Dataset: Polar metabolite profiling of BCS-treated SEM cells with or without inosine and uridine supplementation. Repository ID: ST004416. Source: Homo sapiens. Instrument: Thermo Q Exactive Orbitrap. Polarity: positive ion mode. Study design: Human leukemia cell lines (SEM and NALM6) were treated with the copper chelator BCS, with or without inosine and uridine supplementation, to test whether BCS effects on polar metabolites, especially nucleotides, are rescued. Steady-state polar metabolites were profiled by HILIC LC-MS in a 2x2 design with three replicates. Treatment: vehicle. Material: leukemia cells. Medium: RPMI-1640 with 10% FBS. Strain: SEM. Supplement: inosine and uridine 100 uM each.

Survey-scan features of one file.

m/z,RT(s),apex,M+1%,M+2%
125.096,78,4.9e4,-,-
98.984,78,4.7e4,-,-
252.158,78,4.3e4,-,-
216.159,79,6.7e4,-,-
171.102,79,5.4e4,-,-
213.148,79,5.0e4,-,-
312.126,80,7.4e4,-,-
380.336,80,6.8e4,-,-
223.096,80,4.9e4,-,-
344.227,81,1.4e5,-,-
254.084,81,7.0e4,-,-
211.097,81,6.6e4,-,-
71.086,81,4.8e4,-,-
162.091,81,4.3e4,-,-
144.138,82,6.6e4,-,-
752.405,82,6.1e4,-,-
600.467,82,4.3e4,-,-
85.076,84,2.5e5,-,-
256.175,84,1.3e5,-,-
300.201,84,1.3e5,-,-
81.045,84,9.5e4,-,-
169.086,84,8.4e4,-,-
101.060,84,5.8e4,-,-
279.251,84,5.5e4,-,-
151.112,84,5.4e4,-,-
415.211,84,5.3e4,-,-
319.284,84,5.3e4,-,-
214.144,84,4.9e4,-,-
133.086,84,4.3e4,-,-
98.071,85,1.9e5,-,-
131.162,85,1.2e5,-,-
226.159,85,6.0e4,-,-
329.153,85,5.4e4,-,-
300.216,85,4.7e4,-,-
621.439,86,8.2e4,-,-
434.311,86,6.5e4,-,-
195.138,86,6.2e4,-,-
293.195,86,6.0e4,-,-
225.148,86,4.5e4,-,-
267.195,87,7.5e4,-,-
156.081,87,5.8e4,-,-
440.943,87,5.7e4,-,-
403.232,87,5.3e4,-,-
147.055,87,5.1e4,-,-
71.939,88,7.4e5,-,-
141.091,88,6.1e4,-,-
398.178,88,5.5e4,-,-
294.206,88,4.7e4,-,-
682.421,88,4.7e4,-,-
354.227,88,4.7e4,-,-
416.264,88,4.6e4,-,-
814.686,88,4.3e4,-,-
374.362,88,4.3e4,-,-
182.118,88,4.3e4,-,-
88.112,90,6.9e4,-,-
154.050,90,6.8e4,-,-
123.117,90,5.1e4,-,-
186.112,90,4.8e4,-,-
283.190,90,4.6e4,-,-
312.253,90,4.3e4,-,-
156.102,91,8.2e4,-,-
112.076,91,7.1e4,-,-
139.112,91,5.9e4,-,-
343.154,91,4.9e4,-,-
565.567,92,6.6e4,-,-
165.018,92,5.8e4,-,-
196.126,92,5.5e4,-,-
227.175,92,5.1e4,-,-
556.441,92,4.9e4,-,-
413.021,92,4.8e4,-,-
240.143,92,4.6e4,-,-
200.184,93,7.6e4,-,-
184.133,93,6.4e4,-,-
172.097,93,6.0e4,-,-
445.335,93,5.0e4,-,-
386.326,93,4.6e4,-,-
548.229,93,4.6e4,-,-
577.413,94,7.3e4,-,-
115.075,94,6.2e4,-,-
117.102,94,5.6e4,-,-
651.471,94,5.1e4,-,-
338.157,94,4.7e4,-,-
328.295,96,9.1e4,-,-
468.389,96,8.1e4,-,-
237.169,96,7.3e4,-,-
127.112,96,5.3e4,-,-
326.305,96,5.2e4,-,-
114.055,96,5.0e4,-,-
550.510,96,5.0e4,-,-
90.091,96,4.6e4,-,-
224.164,96,4.6e4,-,-
147.117,96,4.3e4,-,-
708.483,97,9.5e4,-,-
260.185,97,6.9e4,-,-
354.248,97,6.7e4,-,-
326.253,97,6.6e4,-,-
270.115,97,5.4e4,-,-
154.086,97,5.3e4,-,-
193.122,97,5.2e4,-,-
240.152,97,5.1e4,-,-
152.071,97,4.8e4,-,-
234.185,97,4.5e4,-,-
71.939,98,7.3e5,-,-
752.512,98,7.7e4,-,-
614.482,98,7.2e4,-,-
297.242,98,5.5e4,-,-
229.143,98,4.9e4,-,-
476.306,99,9.3e4,-,-
533.388,99,7.1e4,-,-
336.311,99,6.6e4,-,-
285.205,99,6.0e4,-,-
228.123,99,5.0e4,-,-
138.066,99,5.0e4,-,-
186.222,99,4.6e4,-,-
128.034,100,6.0e4,-,-
416.264,100,5.2e4,-,-
884.543,105,2.0e5,-,-
838.555,106,6.5e5,-,-
837.546,107,3.8e5,-,-
87.398,109,7.3e5,-,-
817.068,109,4.5e5,-,-
896.620,109,4.4e5,-,-
810.549,109,4.1e5,-,-
830.579,109,3.0e5,125,-
902.571,110,6.8e5,-,-
833.063,110,6.6e5,-,-
855.075,110,6.2e5,100,-
846.575,110,5.9e5,126,-
761.515,110,5.6e5,-,-
789.036,110,5.5e5,-,-
890.605,110,5.4e5,-,-
898.601,110,5.4e5,-,-
758.526,110,4.7e5,-,-
620.087,110,4.7e5,-,-
625.517,110,4.6e5,-,-
905.121,110,4.6e5,-,-
747.998,110,4.2e5,-,-
663.780,110,3.8e5,-,-
629.432,110,3.6e5,-,-
885.546,110,3.4e5,-,-
902.394,110,3.3e5,-,-
882.604,111,8.6e5,-,-
647.084,111,8.0e5,-,-
689.956,111,7.5e5,-,-
802.550,111,6.6e5,74,-
876.587,111,6.6e5,100,-
553.701,111,6.4e5,67,-
568.375,111,6.4e5,-,-
744.508,111,6.2e5,56,-
861.093,111,5.9e5,-,-
583.386,111,5.8e5,-,-
627.076,111,5.2e5,84,-
676.301,111,5.2e5,-,-
783.524,111,5.1e5,-,-
868.589,111,5.1e5,120,-
767.023,111,4.9e5,-,-
805.537,111,4.9e5,90,-
658.291,111,4.9e5,-,-
852.593,111,4.7e5,94,-
839.557,111,4.6e5,-,-
612.401,111,4.4e5,-,-
795.055,111,4.3e5,-,-
781.039,111,4.2e5,-,-
577.518,111,4.2e5,-,-
875.109,111,4.2e5,-,-
722.997,111,3.9e5,-,-
634.428,111,3.8e5,-,-
691.313,111,3.8e5,-,-
828.052,111,3.7e5,-,-
717.485,111,3.7e5,-,-
653.117,111,3.3e5,-,-
446.303,112,8.6e5,-,-
787.008,112,8.3e5,-,-
545.026,112,8.0e5,-,-
661.423,112,8.0e5,63,-
794.565,112,7.5e5,-,-
712.469,112,6.1e5,-,-
824.565,112,6.0e5,110,-
725.483,112,5.2e5,-,-
839.079,112,5.1e5,-,-
739.498,112,5.0e5,-,-
647.753,112,4.4e5,-,-
673.125,112,4.4e5,148,-
912.616,112,4.3e5,-,-
897.122,112,4.0e5,-,-
700.482,112,3.7e5,-,-
934.631,112,3.2e5,110,-
800.614,113,8.6e5,-,-
762.526,113,8.5e5,-,-
839.631,113,8.0e5,-,-
820.620,113,7.6e5,64,-
856.583,113,7.2e5,-,-
840.570,113,6.5e5,-,-
813.539,113,6.1e5,-,-
791.521,113,6.0e5,-,-
798.597,113,5.9e5,-,-
858.600,113,5.6e5,-,-
899.101,113,5.1e5,-,-
769.508,113,5.1e5,-,-
823.512,113,5.0e5,102,-
639.911,113,4.9e5,-,-
470.332,113,4.7e5,-,-
748.523,113,4.3e5,-,-
548.371,113,3.8e5,-,-
516.426,113,3.4e5,-,-
609.901,114,9.1e5,-,-
774.483,114,7.3e5,-,-
84.284,114,6.4e5,-,-
771.606,114,5.9e5,-,-
694.463,114,5.8e5,-,-
865.557,114,5.5e5,-,-
880.586,114,5.5e5,-,-
565.374,114,5.2e5,-,-
629.548,114,4.9e5,-,-
862.534,114,4.8e5,-,-
592.395,114,4.3e5,-,-
89.842,114,4.1e5,-,-
666.434,115,8.8e5,-,-
587.387,115,8.0e5,71,-
342.190,115,7.9e5,-,-
299.161,115,7.3e5,-,-
917.583,115,7.3e5,-,-
690.460,115,7.1e5,-,-
555.020,115,6.0e5,-,-
822.634,115,5.9e5,-,-
90.066,115,5.7e5,-,-
754.533,115,5.3e5,-,-
891.104,115,4.7e5,-,-
939.596,115,4.3e5,-,-
602.410,115,3.7e5,-,-
512.844,117,8.6e5,-,-
843.545,117,8.6e5,81,-
778.509,117,7.9e5,-,-
87.511,117,7.4e5,-,-
578.382,117,7.2e5,57,-
597.727,117,6.1e5,90,-
846.537,117,5.6e5,-,-
816.567,117,5.3e5,-,-
646.434,117,5.3e5,-,-
636.422,117,5.2e5,-,-
776.578,117,4.5e5,-,-
81.505,117,4.0e5,-,-
860.611,117,3.7e5,-,-
702.499,118,8.8e5,-,-
650.438,118,8.6e5,-,-
793.501,118,8.4e5,82,-
730.457,118,7.1e5,-,-
343.187,118,7.0e5,-,-
815.514,118,7.0e5,-,-
583.051,118,6.8e5,-,-
686.430,118,6.5e5,-,-
743.497,118,6.4e5,-,-
878.605,118,6.3e5,-,-
125.000,118,6.2e5,-,-
78.174,118,5.9e5,-,-
457.304,118,5.3e5,-,-
462.299,118,5.3e5,-,-
622.407,118,4.8e5,-,-
770.010,118,4.6e5,-,-
831.546,119,8.9e5,-,-
796.582,119,8.1e5,-,-
727.964,119,7.8e5,-,-
698.956,119,6.4e5,-,-
515.006,119,5.9e5,-,-
818.509,119,5.8e5,-,-
614.446,119,5.4e5,-,-
678.469,119,4.8e5,-,-
84.507,119,4.8e5,-,-
771.569,119,4.4e5,-,-
868.038,120,7.5e5,-,-
812.543,120,7.1e5,-,-
426.306,120,7.1e5,-,-
639.410,120,6.5e5,-,-
827.504,120,5.4e5,-,-
793.591,120,5.4e5,-,-
689.556,120,5.0e5,-,-
354.336,120,4.7e5,-,-
814.556,121,8.7e5,-,-
605.550,121,8.0e5,-,-
675.541,121,6.9e5,-,-
530.288,121,5.8e5,-,-
802.511,121,5.5e5,-,-
730.572,121,5.3e5,-,-
778.570,121,5.1e5,-,-
692.436,121,4.9e5,-,-
717.560,121,4.9e5,-,-
115.075,121,4.2e5,-,-
776.551,121,4.2e5,-,-
700.570,122,7.8e5,-,-
448.987,122,5.2e5,-,-
747.497,122,5.1e5,-,-
780.588,122,4.8e5,-,-
509.814,122,4.6e5,-,-
760.509,122,4.3e5,-,-
963.626,122,4.1e5,-,-
767.538,124,8.8e5,-,-
487.801,124,8.5e5,-,-
739.951,124,7.6e5,-,-
848.511,124,7.4e5,82,-
658.473,124,6.9e5,-,-
692.556,124,6.8e5,-,-
757.554,124,6.6e5,-,-
705.525,124,6.1e5,-,-
781.553,124,5.9e5,-,-
87.735,124,5.2e5,-,-
840.642,124,5.1e5,-,-
369.221,124,5.0e5,-,-
662.428,124,4.9e5,-,-
438.971,124,4.8e5,-,-
871.997,125,8.6e5,63,-
805.489,125,8.5e5,-,-
426.013,125,7.8e5,-,-
870.522,125,7.6e5,-,-
435.316,125,7.0e5,-,-
534.858,125,7.0e5,-,-
645.427,125,6.7e5,-,-
667.943,125,6.3e5,-,-
538.520,125,5.4e5,-,-
767.575,125,5.3e5,-,-
720.551,125,4.9e5,-,-
721.591,125,4.8e5,-,-
795.569,125,4.6e5,-,-
77.157,125,3.9e5,-,-
751.544,126,5.0e5,-,-
541.333,127,7.9e5,-,-
725.530,127,7.5e5,-,-
272.222,127,7.1e5,-,-
445.288,127,6.8e5,-,-
502.041,127,6.4e5,-,-
72.265,127,5.0e5,-,-
368.263,127,4.8e5,-,-
294.227,127,4.7e5,-,-
754.534,127,4.7e5,-,-
651.899,128,9.1e5,-,-
586.362,128,8.8e5,82,-
254.211,128,7.9e5,-,-
717.938,128,7.6e5,-,-
585.861,128,5.8e5,-,-
460.204,128,5.0e5,-,-
572.356,128,4.9e5,-,-
357.737,128,4.8e5,-,-
454.284,128,4.6e5,-,-
531.325,129,7.0e5,-,-
828.516,129,5.6e5,-,-
370.279,129,5.5e5,-,-
208.170,130,8.8e5,-,-
423.275,130,8.5e5,-,-
522.355,130,8.3e5,-,-
956.562,130,5.9e5,-,-
163.148,130,5.5e5,-,-
209.154,130,5.2e5,-,-
227.164,130,4.7e5,-,-
240.196,130,4.4e5,-,-
74.711,130,4.3e5,-,-
781.557,130,3.9e5,-,-
869.513,132,8.5e5,-,-
302.243,132,7.8e5,-,-
315.122,132,6.4e5,-,-
332.149,132,5.2e5,-,-
76.933,132,4.9e5,-,-
528.330,133,8.5e5,53,-
181.159,133,5.6e5,-,-
326.253,133,5.0e5,-,-
452.278,133,4.6e5,-,-
367.268,133,4.5e5,-,-
629.886,134,7.7e5,-,-
371.326,134,6.8e5,-,-
166.159,134,6.7e5,-,-
184.170,134,5.8e5,-,-
277.200,134,5.6e5,-,-
72.041,134,5.6e5,-,-
348.722,134,4.8e5,-,-
474.292,135,8.9e5,52,-
390.732,135,8.8e5,-,-
225.196,135,6.7e5,-,-
255.185,135,6.3e5,-,-
211.169,135,6.2e5,-,-
193.159,135,6.2e5,-,-
118.065,135,4.8e5,-,-
484.302,135,4.4e5,-,-
225.148,135,4.1e5,-,-
194.154,135,4.1e5,-,-
293.196,135,3.9e5,-,-
827.503,135,3.6e5,-,-
324.693,135,3.6e5,-,-
335.222,136,5.8e5,-,-
239.128,136,4.9e5,-,-
582.303,136,3.8e5,-,-
282.279,136,3.1e5,-,-
243.099,137,8.6e5,-,-
163.133,137,8.1e5,-,-
276.195,137,7.1e5,-,-
201.160,137,6.1e5,-,-
192.138,137,5.7e5,-,-
219.057,137,5.1e5,-,-
281.196,137,4.9e5,-,-
200.165,137,4.6e5,-,-
240.232,137,4.5e5,-,-
152.143,137,3.9e5,-,-
202.180,137,3.2e5,-,-
